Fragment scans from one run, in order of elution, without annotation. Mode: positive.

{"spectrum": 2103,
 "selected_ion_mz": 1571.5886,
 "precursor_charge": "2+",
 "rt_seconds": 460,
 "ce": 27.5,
 "m_z": [287.3941, 287.4306, 298.6666, 348.4347, 496.8001, 595.4700, 596.4752, 619.4780, 645.4886, 646.4935, 719.4746, 769.4803, 778.5389, 779.5444, 828.5546, 841.3700, 2588.2441, 2672.5876],
 "RelativeIntensity": [0.31, 0.32, 0.30, 0.31, 0.35, 0.79, 0.36, 0.76, 1.00, 0.48, 0.67, 1.00, 0.74, 0.44, 0.97, 0.42, 0.52, 0.48]}

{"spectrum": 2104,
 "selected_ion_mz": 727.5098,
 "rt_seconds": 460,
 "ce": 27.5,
 "m_z": [86.0967, 184.0739],
 "RelativeIntensity": [0.06, 1.00]}

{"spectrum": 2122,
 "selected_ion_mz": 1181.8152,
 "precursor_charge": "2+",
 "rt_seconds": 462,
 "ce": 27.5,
 "m_z": [198.0898, 461.7418, 465.2384, 573.4895, 574.4965, 595.4720, 596.4730, 623.5059, 645.4878, 646.4932, 711.5425, 719.4641, 720.4641, 769.4837, 770.4825, 778.5376, 779.5427, 828.5530, 829.5593, 1037.9358, 1174.0956],
 "RelativeIntensity": [0.04, 0.04, 0.06, 0.23, 0.08, 1.00, 0.24, 0.06, 0.68, 0.15, 0.05, 0.60, 0.18, 0.28, 0.10, 0.65, 0.25, 0.37, 0.10, 0.05, 0.05]}

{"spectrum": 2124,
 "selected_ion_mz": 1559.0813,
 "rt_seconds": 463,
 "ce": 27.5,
 "m_z": [119.1158, 128.7829, 146.9816, 170.5503, 184.0737, 194.8752, 208.8344, 214.0792, 276.6123, 394.0821, 421.5863, 531.6859, 573.4897, 595.4747, 619.4736, 645.4914, 646.4929, 719.4664, 778.5387],
 "RelativeIntensity": [0.13, 0.13, 0.86, 0.17, 1.00, 0.18, 0.19, 0.26, 0.21, 0.21, 0.25, 0.24, 0.30, 0.78, 0.27, 0.84, 0.29, 0.52, 0.43]}

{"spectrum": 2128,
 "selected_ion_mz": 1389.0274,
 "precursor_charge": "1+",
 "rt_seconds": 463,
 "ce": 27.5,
 "m_z": [146.9824, 477.7740, 552.1828, 645.4874, 646.4893, 702.8903, 769.4810, 770.4705, 828.5546],
 "RelativeIntensity": [0.34, 0.11, 0.11, 1.00, 0.14, 0.10, 0.24, 0.13, 0.18]}

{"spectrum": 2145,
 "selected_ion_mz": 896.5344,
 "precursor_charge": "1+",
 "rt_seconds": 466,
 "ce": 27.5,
 "m_z": [86.0967, 146.9822, 337.2753, 623.5078, 645.4878, 769.4808, 828.5558],
 "RelativeIntensity": [0.27, 0.52, 0.06, 0.08, 1.00, 0.23, 0.13]}

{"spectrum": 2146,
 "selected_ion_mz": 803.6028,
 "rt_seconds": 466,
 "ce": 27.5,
 "m_z": [86.0968, 146.9824, 184.0740, 620.4720],
 "RelativeIntensity": [0.07, 0.05, 1.00, 0.06]}

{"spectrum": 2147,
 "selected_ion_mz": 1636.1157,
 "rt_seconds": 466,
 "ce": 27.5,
 "m_z": [146.9823, 184.0740, 198.0897, 337.2753, 623.5006, 624.5106, 645.4874, 646.4904, 647.4932, 769.4811, 770.4832, 771.4885, 828.5471, 829.5608, 830.5673],
 "RelativeIntensity": [0.36, 0.27, 0.06, 0.04, 0.05, 0.06, 0.92, 1.00, 0.35, 0.22, 0.30, 0.13, 0.14, 0.21, 0.11]}

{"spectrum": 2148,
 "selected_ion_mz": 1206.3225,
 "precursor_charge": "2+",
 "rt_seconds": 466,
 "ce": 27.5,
 "m_z": [573.4880, 595.4716, 596.4761, 623.5019, 645.4875, 646.4902, 719.4655, 720.4713, 769.4806, 770.4846, 778.5390, 779.5429, 828.5541, 829.5595],
 "RelativeIntensity": [0.08, 0.33, 0.08, 0.06, 1.00, 0.25, 0.18, 0.05, 0.39, 0.11, 0.22, 0.07, 0.35, 0.11]}

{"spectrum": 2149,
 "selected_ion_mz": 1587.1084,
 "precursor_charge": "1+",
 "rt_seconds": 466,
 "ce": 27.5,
 "m_z": [124.9996, 146.9823, 184.0740, 185.0762, 595.4722, 596.4720, 597.4802, 624.5109, 645.4860, 646.4876, 647.4965, 781.5568, 830.5569],
 "RelativeIntensity": [0.05, 0.22, 1.00, 0.05, 0.08, 0.15, 0.07, 0.04, 0.18, 0.18, 0.14, 0.04, 0.06]}

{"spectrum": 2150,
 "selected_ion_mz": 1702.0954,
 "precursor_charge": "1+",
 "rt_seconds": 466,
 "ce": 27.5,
 "m_z": [146.9818, 337.2793, 532.7950, 623.5098, 645.4870, 646.4946, 676.2713, 769.4814, 770.4870, 828.5499],
 "RelativeIntensity": [0.22, 0.06, 0.07, 0.06, 1.00, 0.07, 0.06, 0.50, 0.07, 0.42]}

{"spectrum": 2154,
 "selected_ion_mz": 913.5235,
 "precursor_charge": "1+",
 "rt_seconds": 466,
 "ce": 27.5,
 "m_z": [86.0967, 91.9488, 91.9550, 106.0292, 133.0864, 146.9821, 240.1007, 645.4877, 647.8575, 766.6323, 769.4747, 828.5549],
 "RelativeIntensity": [0.39, 0.59, 0.28, 0.10, 0.12, 0.45, 0.10, 1.00, 0.12, 0.13, 0.31, 0.16]}

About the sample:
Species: Mus musculus
Acquired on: Thermo Q Exactive Orbitrap
Material: blood plasma
Medium: high-fat diet
Treatment: vehicle
Sample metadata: sample source: Plasma; chromatography: Reversed phase; Thermo Acclaim C30 (150 x 2.1mm,3um); diet: HFD
Study: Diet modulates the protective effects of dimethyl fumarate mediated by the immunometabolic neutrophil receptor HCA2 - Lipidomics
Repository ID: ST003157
